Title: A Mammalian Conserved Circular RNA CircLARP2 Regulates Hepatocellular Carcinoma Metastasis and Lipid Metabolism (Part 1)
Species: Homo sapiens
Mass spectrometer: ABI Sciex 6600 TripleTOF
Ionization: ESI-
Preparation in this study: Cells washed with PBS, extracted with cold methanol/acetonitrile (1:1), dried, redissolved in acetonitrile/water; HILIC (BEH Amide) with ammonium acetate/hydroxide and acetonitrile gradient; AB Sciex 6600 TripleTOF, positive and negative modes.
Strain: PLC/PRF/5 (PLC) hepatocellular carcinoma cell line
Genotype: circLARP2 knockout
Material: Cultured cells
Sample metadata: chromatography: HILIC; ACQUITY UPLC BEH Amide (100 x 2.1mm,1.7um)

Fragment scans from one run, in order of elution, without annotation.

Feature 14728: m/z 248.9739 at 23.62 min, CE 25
{112.9849,96; 136.9317,3; 152.9171,1; 154.9739,1; 164.9261,1; 180.9123,36; 180.9234,10; 180.9732,3; 198.9221,3; 213.8073,3; 220.9109,2; 248.9740,100}

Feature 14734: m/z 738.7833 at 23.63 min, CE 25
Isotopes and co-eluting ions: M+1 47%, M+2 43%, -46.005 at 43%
{112.9848,100; 201.1139,24; 304.9161,45; 344.3586,23; 347.2673,23; 352.6680,24}

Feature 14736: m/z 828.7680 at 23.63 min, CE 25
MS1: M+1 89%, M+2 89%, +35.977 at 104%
{90.9436,42; 112.9849,100; 140.0613,53; 140.0732,48; 242.2344,47; 295.3401,49; 380.8896,51; 504.7402,59}

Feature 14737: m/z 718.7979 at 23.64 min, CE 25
{86.0506,28; 112.9849,78; 119.9213,33; 174.9560,96; 214.8839,34; 242.9450,100; 310.9337,51; 378.8664,34; 378.9196,45; 386.3143,27; 446.8506,64; 501.5266,29; 514.8341,39}

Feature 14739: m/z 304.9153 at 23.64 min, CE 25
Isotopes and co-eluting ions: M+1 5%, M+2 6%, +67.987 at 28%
{146.9608,16; 174.9560,100; 248.9247,1; 276.9205,1; 304.9151,4}

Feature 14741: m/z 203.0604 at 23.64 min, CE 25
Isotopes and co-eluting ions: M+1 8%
{114.9382,7; 118.9659,10; 146.9612,1; 156.9991,4; 157.0874,1; 158.9969,5; 161.0129,100; 175.0651,3; 184.8743,1; 201.0446,3; 203.0605,24}

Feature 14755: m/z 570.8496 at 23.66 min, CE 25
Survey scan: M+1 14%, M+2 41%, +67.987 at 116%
{77.9084,3; 87.8867,3; 163.1522,3; 174.9559,32; 200.8242,3; 207.1556,3; 304.9152,100; 304.9540,6; 307.7004,3; 366.8982,4; 432.8701,3; 434.8744,34}

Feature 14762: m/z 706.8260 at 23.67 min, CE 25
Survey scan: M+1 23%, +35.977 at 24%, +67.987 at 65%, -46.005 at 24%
{102.9559,10; 112.9851,29; 128.9545,9; 174.9564,24; 278.9153,9; 304.9147,100; 434.8735,79; 502.8683,11; 703.4648,10}

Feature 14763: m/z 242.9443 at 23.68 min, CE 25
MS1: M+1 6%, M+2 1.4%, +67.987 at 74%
{146.9608,26; 148.9564,2; 174.9560,100}

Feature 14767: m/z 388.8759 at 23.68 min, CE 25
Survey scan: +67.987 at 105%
{116.8536,8; 174.9558,100; 252.9111,14; 295.9278,8; 304.9171,14; 331.2110,8; 354.7584,9; 358.3602,8}

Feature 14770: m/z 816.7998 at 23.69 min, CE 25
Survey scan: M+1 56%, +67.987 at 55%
{78.9819,31; 112.0466,33; 112.9851,95; 174.9572,37; 304.9162,35; 312.0164,35; 368.9664,34; 401.6582,41; 408.8762,100; 476.8627,98}

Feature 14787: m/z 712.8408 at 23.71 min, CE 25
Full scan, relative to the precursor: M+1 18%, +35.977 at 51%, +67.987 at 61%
{82.0538,6; 112.0818,6; 112.9851,17; 152.8295,7; 174.9565,19; 281.3491,7; 304.9152,100; 366.1070,7; 372.9049,19; 378.0396,6; 440.8299,13; 440.8942,12; 508.8202,18; 542.2762,6; 562.2570,8; 576.8164,8}

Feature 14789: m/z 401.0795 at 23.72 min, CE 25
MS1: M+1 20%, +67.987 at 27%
{112.9848,100; 174.7867,15; 174.9574,29; 180.9751,21; 213.8785,47; 248.9042,33; 264.8758,38; 264.9403,28; 270.8853,16; 301.9486,28; 313.0986,39; 331.1116,78; 357.0916,60}

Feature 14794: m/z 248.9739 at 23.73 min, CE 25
{112.9849,86; 136.9093,1; 136.9318,2; 152.9170,1; 154.9735,2; 180.9125,34; 180.9728,3; 198.9233,3; 215.1514,1; 220.9112,1; 248.9740,100}

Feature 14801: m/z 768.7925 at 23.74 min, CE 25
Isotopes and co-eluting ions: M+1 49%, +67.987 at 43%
{112.9849,49; 144.9461,26; 213.7576,51; 213.7808,46; 301.9041,30; 304.9156,100; 434.8752,36; 564.8383,34}

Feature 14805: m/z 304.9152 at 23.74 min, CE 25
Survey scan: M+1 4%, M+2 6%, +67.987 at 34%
{146.9608,16; 174.9559,100; 276.9203,1; 304.9150,4}

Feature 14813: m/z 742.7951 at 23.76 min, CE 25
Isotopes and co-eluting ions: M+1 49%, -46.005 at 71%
{112.9848,86; 214.0161,79; 214.0371,28; 278.9140,38; 408.8745,37; 455.1385,30; 533.1453,24; 538.8340,100}

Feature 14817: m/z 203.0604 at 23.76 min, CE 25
{99.9253,1; 114.9380,6; 115.9197,1; 118.9657,10; 133.0172,1; 146.9615,2; 156.9991,6; 158.9282,1; 158.9971,4; 161.0129,100; 170.1007,1; 175.0644,3; 175.1631,1; 189.0091,1; 201.0438,2; 203.0605,25}

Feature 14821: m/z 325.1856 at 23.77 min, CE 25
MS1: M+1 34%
{104.9538,7; 108.9230,7; 126.9045,16; 146.9608,14; 174.9565,22; 189.0082,42; 238.8830,5; 256.8648,5; 325.1850,100}

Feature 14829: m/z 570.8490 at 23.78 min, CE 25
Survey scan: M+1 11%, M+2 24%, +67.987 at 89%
{165.9084,3; 174.9558,33; 213.9416,6; 213.9615,5; 288.9396,4; 304.9149,100; 342.6725,3; 366.8957,5; 434.8747,40}

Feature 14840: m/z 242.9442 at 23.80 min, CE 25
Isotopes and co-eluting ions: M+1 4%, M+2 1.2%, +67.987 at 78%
{146.9608,28; 148.9565,2; 174.9559,100}

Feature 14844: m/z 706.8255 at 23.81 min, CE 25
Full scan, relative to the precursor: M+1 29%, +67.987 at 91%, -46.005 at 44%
{102.9560,9; 112.9854,20; 164.0916,8; 174.9554,21; 177.0006,7; 288.9404,7; 304.9148,100; 319.8883,7; 333.1033,9; 434.8745,76; 462.9592,7; 502.8665,10; 521.1677,6}

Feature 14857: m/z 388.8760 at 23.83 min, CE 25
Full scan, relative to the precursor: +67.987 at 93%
{94.8902,6; 174.9559,100; 184.9510,10; 191.8658,7; 252.9099,19; 282.8310,8; 289.9607,6}

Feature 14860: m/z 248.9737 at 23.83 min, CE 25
{96.0456,1; 112.9850,96; 136.9319,2; 152.9169,1; 180.9123,31; 180.9237,10; 180.9730,3; 198.9245,3; 220.9092,2; 248.9741,100}

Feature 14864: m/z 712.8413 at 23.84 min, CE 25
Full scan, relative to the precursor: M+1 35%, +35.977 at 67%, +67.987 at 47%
{112.9850,20; 121.1249,6; 174.9563,18; 214.9768,9; 304.9156,100; 335.9507,6; 360.9904,6; 372.9015,16; 388.8484,7; 440.8305,14; 508.8186,11; 620.0966,8}

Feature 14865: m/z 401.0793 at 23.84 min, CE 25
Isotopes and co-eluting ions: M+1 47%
{112.9851,68; 174.1931,14; 174.9559,23; 215.0058,36; 248.9048,25; 264.8745,23; 264.9374,29; 270.8849,18; 313.0995,38; 331.1102,100; 350.8739,22; 357.0898,66}

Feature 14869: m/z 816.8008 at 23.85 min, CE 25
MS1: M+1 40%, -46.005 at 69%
{93.9042,32; 112.9852,64; 174.9564,31; 217.9202,39; 236.8394,34; 313.1364,28; 408.8730,90; 426.0451,41; 476.8636,100; 724.9192,30; 759.8851,30}

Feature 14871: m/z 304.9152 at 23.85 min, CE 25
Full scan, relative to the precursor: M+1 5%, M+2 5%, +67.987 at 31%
{146.9608,17; 174.9559,100; 248.9236,1; 276.9203,1; 304.9153,3}

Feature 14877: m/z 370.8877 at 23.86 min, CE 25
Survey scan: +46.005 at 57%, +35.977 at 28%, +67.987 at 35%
{166.9238,100; 174.9566,68; 214.0633,27; 234.9122,40; 301.9054,20; 301.9393,27}

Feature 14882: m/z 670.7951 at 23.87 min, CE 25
{82.0788,43; 112.9850,85; 174.9567,40; 225.1512,33; 262.9377,45; 271.7940,32; 301.9349,100; 304.9160,39; 333.3821,34; 356.0989,32; 429.1611,39; 440.2948,35; 466.8371,56}

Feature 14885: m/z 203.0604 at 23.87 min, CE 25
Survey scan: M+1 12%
{114.9383,7; 115.9204,2; 116.9283,1; 118.9653,8; 156.9556,1; 156.9988,4; 158.9977,3; 161.0129,100; 175.0654,2; 201.0445,2; 203.0605,25}

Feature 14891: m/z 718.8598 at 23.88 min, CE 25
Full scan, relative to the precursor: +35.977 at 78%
{75.0994,14; 102.9557,21; 112.9852,52; 135.1365,16; 158.9774,17; 174.9562,58; 242.9452,100; 304.9139,30; 310.9325,37; 378.8628,29; 446.8491,52; 454.0296,21; 458.5033,19; 514.8364,20; 650.6035,21; 682.4165,23; 706.1662,20}

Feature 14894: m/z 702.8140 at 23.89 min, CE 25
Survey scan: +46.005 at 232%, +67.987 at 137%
{112.9850,100; 174.9556,67; 226.9643,30; 278.9148,65; 285.3275,26; 294.8863,69; 304.9150,82; 362.8804,35; 430.8673,39}

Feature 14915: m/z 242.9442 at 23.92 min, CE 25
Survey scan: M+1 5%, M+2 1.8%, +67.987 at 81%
{146.9608,27; 148.9560,2; 174.9560,100}

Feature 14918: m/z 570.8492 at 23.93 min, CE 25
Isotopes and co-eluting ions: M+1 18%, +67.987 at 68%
{118.8803,4; 121.1173,4; 171.1029,4; 174.9561,33; 213.9456,13; 245.1219,3; 245.2418,3; 251.1377,3; 301.9363,8; 304.9150,100; 434.8741,42; 497.9377,4}

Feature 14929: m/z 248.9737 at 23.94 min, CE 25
{112.9849,97; 136.9319,2; 154.9731,1; 180.9124,31; 180.9237,11; 180.9731,3; 198.9245,2; 214.8623,1; 220.9116,1; 248.9741,100}

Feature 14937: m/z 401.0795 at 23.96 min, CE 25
{112.9849,100; 160.1842,11; 174.9565,17; 180.9759,12; 214.2628,42; 248.9033,29; 264.8748,29; 264.9415,13; 313.0991,31; 331.1104,94; 341.4228,12; 357.0894,67}

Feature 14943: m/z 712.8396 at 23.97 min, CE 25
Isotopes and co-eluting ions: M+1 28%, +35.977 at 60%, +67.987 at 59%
{81.0280,5; 102.9568,8; 106.0956,6; 112.9851,24; 117.0100,5; 174.9564,17; 212.8133,6; 272.8759,6; 301.9487,11; 304.9152,100; 366.1394,6; 372.9036,20; 440.8294,7; 440.8905,9; 496.4265,6}

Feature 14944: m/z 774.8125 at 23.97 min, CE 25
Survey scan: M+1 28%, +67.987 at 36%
{102.9568,16; 112.9846,25; 174.9551,29; 215.8703,33; 304.9149,91; 434.8744,100; 489.5511,20}

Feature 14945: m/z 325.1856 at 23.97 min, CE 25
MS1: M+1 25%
{79.0799,4; 105.9929,5; 108.9234,7; 126.9047,13; 145.9416,7; 146.9611,12; 174.9564,17; 178.9485,6; 188.9501,5; 189.0078,35; 210.9524,6; 236.2263,4; 238.2973,4; 279.8572,7; 325.1857,100}

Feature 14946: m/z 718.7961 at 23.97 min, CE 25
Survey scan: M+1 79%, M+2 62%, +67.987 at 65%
{112.9849,70; 162.2028,16; 174.9559,70; 242.9446,100; 304.9146,35; 310.9343,27; 378.8599,55; 378.9154,19; 446.8480,48; 496.9885,17; 514.8322,23; 601.1303,21; 694.8629,19; 706.7271,19}

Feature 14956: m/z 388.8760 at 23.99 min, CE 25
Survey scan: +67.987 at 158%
{165.9322,7; 174.9560,100; 184.9510,8; 252.9106,16; 301.8978,8; 304.9139,8}

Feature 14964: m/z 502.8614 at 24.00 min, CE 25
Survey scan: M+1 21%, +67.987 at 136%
{174.9559,48; 241.0183,4; 304.9151,100; 304.9545,7; 366.8943,7; 434.8741,13}
